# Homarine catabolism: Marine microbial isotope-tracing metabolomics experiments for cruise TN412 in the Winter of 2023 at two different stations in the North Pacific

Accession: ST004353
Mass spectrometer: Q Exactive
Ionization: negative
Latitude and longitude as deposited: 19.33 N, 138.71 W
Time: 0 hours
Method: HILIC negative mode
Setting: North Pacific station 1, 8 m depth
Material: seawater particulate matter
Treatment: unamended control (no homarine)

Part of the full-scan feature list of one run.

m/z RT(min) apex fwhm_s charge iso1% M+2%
137.035 3.63 1.7e5 55 - - -
94.040 3.63 1.6e5 29 - - -
230.105 3.63 1.6e5 11 - - -
243.100 3.63 1.4e5 12 - - -
239.105 3.63 1.4e5 13 - - -
241.084 3.63 1.1e5 7 - - -
191.057 3.63 1.0e5 6 - - -
223.074 3.63 8.7e4 11 - - -
226.110 3.63 7.0e4 33 - - -
143.082 3.63 6.5e4 6 - - -
215.069 3.63 6.5e4 11 - - -
149.035 3.63 5.4e4 21 - - -
282.111 3.63 5.4e4 13 - - -
267.100 3.63 5.4e4 15 - - -
137.082 3.63 5.3e4 7 - - -
148.087 3.63 5.3e4 9 - - -
119.048 3.64 1.1e5 15 - - -
126.066 3.64 6.8e4 35 - - -
241.121 3.64 6.4e4 12 - - -
188.083 3.64 6.2e4 31 - - -
240.100 3.64 6.1e4 30 - - -
96.019 3.64 5.0e4 23 - - -
184.007 3.67 4.7e4 31 - - -
176.065 3.69 5.6e4 20 - - -
85.003 3.69 4.8e4 9 - - -
199.098 3.69 4.5e4 11 - - -
61.004 3.71 6.3e4 9 - - -
146.965 3.72 6.4e4 22 - - -
96.032 3.72 6.2e4 114 - - -
227.029 3.72 4.7e4 10 - - -
473.283 3.74 7.9e4 5 - - -
121.028 3.74 7.7e4 11 - - -
167.001 3.74 4.9e4 9 - - -
74.993 3.75 1.6e5 14 - - -
220.084 3.77 4.8e4 16 - - -
170.996 3.81 6.5e4 30 - - -
63.999 3.83 8.0e4 178 - - -
133.991 3.84 1.6e5 14 - - -
112.059 3.86 4.5e4 19 - - -
71.013 3.88 5.3e4 10 - - -
116.034 3.94 6.7e4 25 - - -
149.035 3.94 5.8e4 13 - - -
129.055 3.97 5.9e4 74 - - -
121.028 3.97 5.8e4 44 - - -
95.975 3.97 5.4e4 20 - - -
240.089 3.98 7.1e4 20 - - -
267.100 3.98 5.8e4 8 - - -
93.019 3.98 5.6e4 34 - - -
110.037 3.98 4.7e4 11 - - -
143.035 4.00 1.3e5 12 - - -
119.043 4.00 9.5e4 16 - - -
131.060 4.00 9.3e4 18 - - -
195.067 4.00 9.1e4 14 - - -
176.046 4.00 7.7e4 18 - - -
215.094 4.00 7.4e4 27 - - -
144.043 4.00 6.6e4 25 - - -
162.030 4.00 5.8e4 73 - - -
97.051 4.00 4.8e4 55 - - -
61.001 4.01 4.3e5 129 - - -
61.017 4.01 2.7e5 8 - - -
167.057 4.01 1.6e5 132 - - -
61.036 4.01 9.7e4 17 - - -
123.030 4.01 8.0e4 13 - - -
336.328 4.01 7.7e4 39 - - -
206.046 4.01 6.0e4 71 - - -
88.039 4.01 5.9e4 11 - - -
203.057 4.01 5.8e4 14 - - -
85.003 4.01 5.3e4 11 - - -
100.998 4.01 5.2e4 6 - - -
105.032 4.01 5.2e4 41 - - -
106.017 4.01 4.7e4 14 - - -
74.993 4.03 1.5e5 22 - - -
182.047 4.03 7.7e4 15 - - -
115.014 4.03 6.4e4 33 - - -
107.024 4.04 5.5e5 29 1 9 -
162.078 4.04 3.1e5 101 - - -
225.089 4.04 2.8e5 47 - - -
200.094 4.04 2.6e5 111 - - -
196.062 4.04 1.6e5 57 - - -
199.073 4.04 1.5e5 27 - - -
137.046 4.04 1.5e5 15 - - -
64.018 4.04 9.2e4 16 - - -
141.066 4.04 8.3e4 29 - - -
226.085 4.04 7.9e4 12 - - -
126.030 4.04 7.8e4 16 - - -
117.028 4.04 5.3e4 8 - - -
148.087 4.04 4.9e4 11 - - -
146.072 4.06 5.6e5 123 - - -
177.078 4.06 5.6e5 110 - - -
134.071 4.06 5.3e5 24 - - -
144.056 4.06 5.2e5 123 - - -
173.083 4.06 4.7e5 124 1 15 -
172.062 4.06 4.6e5 27 1 9 -
108.056 4.06 4.6e5 43 - - -
97.040 4.06 4.5e5 49 - - -
198.078 4.06 4.4e5 57 - - -
189.078 4.06 4.2e5 73 1 12 -
67.029 4.06 4.0e5 57 - - -
161.083 4.06 3.6e5 97 - - -
99.019 4.06 3.0e5 114 - - -
213.089 4.06 2.9e5 81 - - -
165.077 4.06 2.8e5 16 - - -
174.078 4.06 2.8e5 56 - - -
190.073 4.06 2.6e5 73 - - -
160.062 4.06 2.6e5 68 - - -
185.083 4.06 2.5e5 95 - - -
119.024 4.06 2.4e5 69 - - -
183.067 4.06 2.4e5 43 - - -
107.037 4.06 2.4e5 157 - - -
216.089 4.06 2.3e5 110 - - -
210.078 4.06 2.3e5 87 - - -
94.029 4.06 2.2e5 41 - - -
188.094 4.06 2.2e5 31 - - -
117.045 4.06 2.2e5 6 - - -
98.035 4.06 2.1e5 57 - - -
114.019 4.06 2.1e5 49 - - -
158.046 4.06 2.0e5 76 - - -
204.089 4.06 2.0e5 28 - - -
94.040 4.06 2.0e5 16 - - -
203.093 4.06 1.9e5 25 - - -
138.030 4.06 1.8e5 16 - - -
176.082 4.06 1.8e5 45 - - -
169.051 4.06 1.7e5 11 - - -
123.019 4.06 1.7e5 16 - - -
117.020 4.06 1.5e5 49 - - -
115.029 4.06 1.5e5 95 - - -
96.008 4.06 1.5e5 45 - - -
187.073 4.06 1.4e5 29 - - -
237.089 4.06 1.4e5 40 - - -
176.057 4.06 1.4e5 17 - - -
113.035 4.06 1.3e5 35 - - -
155.036 4.06 1.3e5 28 - - -
149.082 4.06 1.3e5 33 - - -
218.105 4.06 1.2e5 15 - - -
96.044 4.06 1.1e5 8 - - -
266.116 4.06 1.0e5 14 - - -
189.089 4.06 1.0e5 20 - - -
137.071 4.06 1.0e5 20 - - -
170.046 4.06 9.6e4 11 - - -
170.072 4.06 9.4e4 19 - - -
107.060 4.06 9.2e4 13 - - -
177.041 4.06 9.0e4 11 - - -
172.051 4.06 8.2e4 44 - - -
207.088 4.06 8.2e4 26 - - -
215.105 4.06 7.9e4 22 - - -
257.116 4.06 7.6e4 30 - - -
64.005 4.06 6.9e4 55 - - -
226.110 4.06 6.8e4 46 - - -
141.030 4.06 6.6e4 35 - - -
143.082 4.06 5.8e4 30 - - -
219.088 4.06 5.7e4 12 - - -
206.068 4.06 5.4e4 17 - - -
137.082 4.06 5.3e4 12 - - -
238.085 4.06 4.9e4 15 - - -
181.073 4.06 4.6e4 15 - - -
244.120 4.06 4.5e4 11 - - -
191.093 4.07 2.0e5 35 - - -
148.062 4.07 1.9e5 25 - - -
228.089 4.07 1.5e5 91 - - -
164.057 4.07 1.0e5 8 - - -
178.073 4.07 7.9e4 12 - - -
251.105 4.07 7.8e4 97 - - -
93.020 4.07 6.8e4 5 - - -
165.041 4.07 6.6e4 57 - - -
181.051 4.07 5.8e4 46 - - -
227.026 4.07 5.6e4 24 - - -
71.013 4.07 5.0e4 6 - - -
188.057 4.09 2.0e5 25 - - -
120.019 4.09 1.7e5 30 - - -
147.030 4.09 1.5e5 19 - - -
231.100 4.09 8.4e4 44 - - -
68.024 4.09 6.3e4 16 - - -
293.176 4.09 5.9e4 90 - - -
135.019 4.10 6.5e4 69 - - -
61.027 4.12 7.6e4 19 - - -
199.170 4.12 4.8e4 10 - - -
226.073 4.14 6.4e4 39 - - -
218.068 4.14 6.1e4 56 - - -
199.098 4.14 5.4e4 21 - - -
186.067 4.14 4.7e4 40 - - -
83.032 4.15 6.1e4 45 - - -
241.121 4.15 4.9e4 9 - - -
107.024 4.17 4.8e5 12 - - -
136.990 4.17 9.4e4 17 - - -
114.935 4.18 7.8e4 5 - - -
171.138 4.18 6.0e4 10 - - -
147.075 4.18 5.1e4 40 - - -
238.128 4.21 4.9e4 4 - - -
146.965 4.21 4.8e4 16 - - -
89.023 4.21 4.6e4 12 - - -
235.121 4.23 9.6e4 145 - - -
227.069 4.23 5.7e4 14 - - -
234.100 4.23 4.9e4 13 - - -
87.008 4.23 4.5e4 17 - - -
129.045 4.24 7.7e4 32 - - -
137.035 4.26 4.5e5 40 - - -
178.081 4.26 5.8e4 34 - - -
95.975 4.27 4.6e4 10 - - -
215.009 4.29 4.7e4 18 - - -
282.111 4.31 4.5e4 7 - - -
203.069 4.32 5.4e4 6 - - -
205.109 4.32 5.3e4 6 - - -
241.121 4.32 5.2e4 22 - - -
168.077 4.34 7.4e4 91 - - -
123.067 4.38 2.6e5 92 - - -
160.070 4.38 9.9e4 35 - - -
219.088 4.38 6.3e4 27 - - -
110.037 4.38 6.1e4 12 - - -
88.039 4.38 5.2e4 35 - - -
137.082 4.38 4.7e4 18 - - -
270.111 4.38 4.5e4 12 - - -
93.045 4.40 2.9e5 39 - - -
152.046 4.40 2.0e5 34 - - -
109.051 4.40 1.5e5 29 - - -
119.035 4.40 1.2e5 35 - - -
179.057 4.40 1.1e5 26 - - -
214.109 4.40 9.2e4 66 - - -
134.054 4.40 9.0e4 30 - - -
165.041 4.40 6.3e4 10 - - -
134.046 4.40 5.7e4 16 - - -
144.043 4.40 5.3e4 21 - - -
153.030 4.40 5.2e4 50 - - -
195.067 4.40 4.8e4 7 - - -
158.072 4.41 2.1e5 66 - - -
85.028 4.41 1.6e5 107 - - -
164.065 4.41 8.8e4 16 - - -
179.093 4.41 8.5e4 7 - - -
152.082 4.41 8.5e4 12 - - -
148.087 4.41 7.0e4 10 - - -
190.062 4.41 5.4e4 42 - - -
264.101 4.41 5.1e4 20 - - -
226.085 4.41 5.0e4 15 - - -
61.004 4.41 4.9e4 13 - - -
267.100 4.41 4.8e4 11 - - -
116.933 4.41 4.5e4 8 - - -
119.060 4.43 3.6e5 97 - - -
124.059 4.43 8.1e4 44 - - -
92.013 4.43 7.1e4 32 - - -
215.069 4.43 7.0e4 25 - - -
90.034 4.43 5.3e4 9 - - -
139.070 4.43 5.1e4 9 - - -
217.073 4.43 4.6e4 18 - - -
166.098 4.43 4.5e4 14 - - -
252.101 4.45 9.2e4 22 - - -
186.113 4.48 6.5e4 20 - - -
138.019 4.48 6.5e4 54 - - -
147.075 4.48 5.6e4 18 - - -
184.007 4.49 4.7e4 10 - - -
61.017 4.51 1.5e5 12 - - -
181.073 4.51 5.0e4 16 - - -
61.017 4.52 2.8e5 16 - - -
96.008 4.54 1.5e5 38 - - -
115.050 4.54 9.0e4 31 - - -
180.077 4.54 8.9e4 19 - - -
96.019 4.54 7.4e4 33 - - -
121.028 4.54 6.7e4 28 - - -
153.066 4.54 5.9e4 11 - - -
80.916 4.54 5.6e4 21 - - -
125.046 4.54 4.9e4 22 - - -
214.080 4.55 1.5e5 28 - - -
210.059 4.55 1.2e5 30 - - -
120.043 4.57 7.3e4 30 - - -
160.087 4.58 7.3e4 11 - - -
132.039 4.58 7.3e4 25 - - -
135.038 4.58 6.5e4 46 - - -
93.019 4.58 6.3e4 11 - - -
240.100 4.58 6.1e4 67 - - -
176.065 4.58 4.6e4 53 - - -
135.067 4.60 3.8e5 124 - - -
148.062 4.60 1.6e5 16 - - -
125.071 4.60 1.2e5 52 - - -
80.024 4.60 8.5e4 7 - - -
185.046 4.60 6.7e4 76 - - -
128.034 4.60 6.2e4 89 - - -
68.024 4.60 6.1e4 45 - - -
110.037 4.60 5.7e4 14 - - -
232.084 4.60 5.5e4 59 - - -
143.082 4.60 4.8e4 15 - - -
222.078 4.60 4.6e4 20 - - -
76.987 4.62 4.3e5 10 - - -
73.016 4.62 1.4e5 20 - - -
93.028 4.62 9.8e4 5 - - -
199.098 4.62 5.2e4 21 - - -
125.054 4.62 5.2e4 10 - - -
203.057 4.62 5.2e4 17 - - -
174.041 4.62 4.9e4 9 - - -
61.005 4.62 4.8e4 10 - - -
148.113 4.65 5.5e4 7 - - -
153.066 4.65 4.9e4 6 - - -
110.975 4.66 3.2e5 15 - - -
61.036 4.66 1.0e5 31 - - -
204.913 4.66 4.8e4 14 - - -
171.138 4.71 4.5e4 5 - - -
93.020 4.73 9.2e4 10 - - -
84.950 4.74 2.8e5 10 - - -
207.088 4.77 7.6e4 35 - - -
200.002 4.77 7.1e4 20 - - -
114.935 4.77 7.0e4 122 - - -
264.101 4.77 6.4e4 5 - - -
163.070 4.77 5.4e4 49 - - -
192.052 4.79 6.4e4 31 - - -
61.004 4.80 5.0e4 5 - - -
217.073 4.80 4.7e4 13 - - -
473.283 4.82 6.7e4 22 - - -
61.027 4.82 6.6e4 25 - - -
199.098 4.82 5.7e4 7 - - -
212.131 4.82 4.6e4 13 - - -
195.067 4.82 4.5e4 7 - - -
215.010 4.83 4.5e4 7 - - -
147.075 4.83 4.4e4 44 - - -
178.081 4.87 4.8e4 11 - - -
61.018 4.88 1.1e5 8 - - -
239.140 4.88 5.6e4 32 - - -
93.020 4.88 5.5e4 20 - - -
97.051 4.88 5.0e4 11 - - -
125.054 4.88 4.9e4 18 - - -
266.116 4.90 8.2e4 32 - - -
220.084 4.90 6.3e4 62 - - -
165.041 4.90 5.2e4 18 - - -
267.100 4.90 5.2e4 13 - - -
176.065 4.90 4.9e4 9 - - -
226.085 4.90 4.6e4 23 - - -
61.002 4.93 1.2e5 8 - - -
155.001 4.94 1.2e5 17 - - -
188.082 4.94 5.5e4 15 - - -
110.037 4.94 4.9e4 12 - - -
61.998 4.96 1.2e5 90 - - -
92.026 4.96 5.3e4 10 - - -
218.068 4.97 4.7e4 18 - - -
219.088 5.03 5.2e4 24 - - -
203.057 5.03 4.8e4 17 - - -
336.328 5.05 8.1e4 31 - - -
71.013 5.05 6.7e4 7 - - -
100.003 5.05 4.8e4 14 - - -
120.043 5.08 4.8e4 9 - - -
121.028 5.09 6.4e4 7 - - -
190.081 5.13 5.8e4 14 - - -
64.005 5.14 6.0e4 18 - - -
181.051 5.14 5.9e4 32 - - -
61.002 5.16 2.1e5 5 - - -
103.039 5.16 1.2e5 33 - - -
66.017 5.17 8.4e4 64 - - -
192.089 5.17 6.8e4 45 - - -
145.059 5.17 5.3e4 8 - - -
220.084 5.17 5.3e4 21 - - -
240.089 5.17 5.1e4 17 - - -
77.013 5.17 4.7e4 8 - - -
282.111 5.17 4.6e4 35 - - -
87.008 5.19 8.5e4 35 - - -
139.006 5.19 6.1e4 20 - - -
238.128 5.19 4.8e4 14 - - -
164.057 5.20 9.4e4 21 - - -
162.030 5.20 8.7e4 9 - - -
141.066 5.20 8.4e4 11 - - -
116.034 5.20 8.2e4 24 - - -
174.086 5.20 7.3e4 50 - - -
232.084 5.20 7.0e4 66 - - -
129.055 5.20 5.4e4 69 - - -
176.065 5.20 4.9e4 18 - - -
174.041 5.20 4.8e4 14 - - -
267.100 5.20 4.7e4 14 - - -
264.101 5.20 4.5e4 18 - - -
146.035 5.22 2.0e5 23 - - -
119.024 5.22 1.8e5 14 - - -
61.027 5.22 7.9e4 32 - - -
122.967 5.22 5.0e4 49 - - -
270.111 5.22 4.9e4 25 - - -
205.109 5.22 4.5e4 7 - - -
146.965 5.23 4.7e4 6 - - -
172.051 5.25 7.1e4 35 - - -
178.081 5.27 6.2e4 28 - - -
134.046 5.28 2.2e5 16 - - -
74.993 5.28 1.5e5 83 - - -
170.996 5.28 5.4e4 56 - - -
186.067 5.28 4.4e4 18 - - -
89.023 5.30 4.6e4 9 - - -
99.019 5.31 3.1e5 50 - - -
97.003 5.31 7.8e4 29 - - -
61.986 5.31 6.3e4 8 - - -
203.057 5.31 6.1e4 13 - - -
90.034 5.31 5.0e4 9 - - -
149.035 5.31 4.8e4 9 - - -
125.054 5.31 4.7e4 10 - - -
83.032 5.31 4.6e4 37 - - -
93.000 5.33 3.0e5 15 - - -
95.060 5.33 1.8e5 106 - - -
240.089 5.33 5.9e4 19 - - -
61.036 5.34 7.9e4 18 - - -
115.039 5.36 1.2e5 47 - - -
74.990 5.36 7.0e4 12 - - -
153.066 5.36 4.8e4 10 - - -
121.028 5.38 6.9e4 14 - - -
135.038 5.38 6.8e4 36 - - -
162.030 5.38 6.7e4 15 - - -
117.091 5.38 6.0e4 145 - - -
228.100 5.38 5.3e4 12 - - -
110.037 5.38 5.1e4 4 - - -
158.055 5.39 8.9e4 28 - - -
168.077 5.39 7.1e4 53 - - -
100.003 5.39 6.7e4 7 - - -
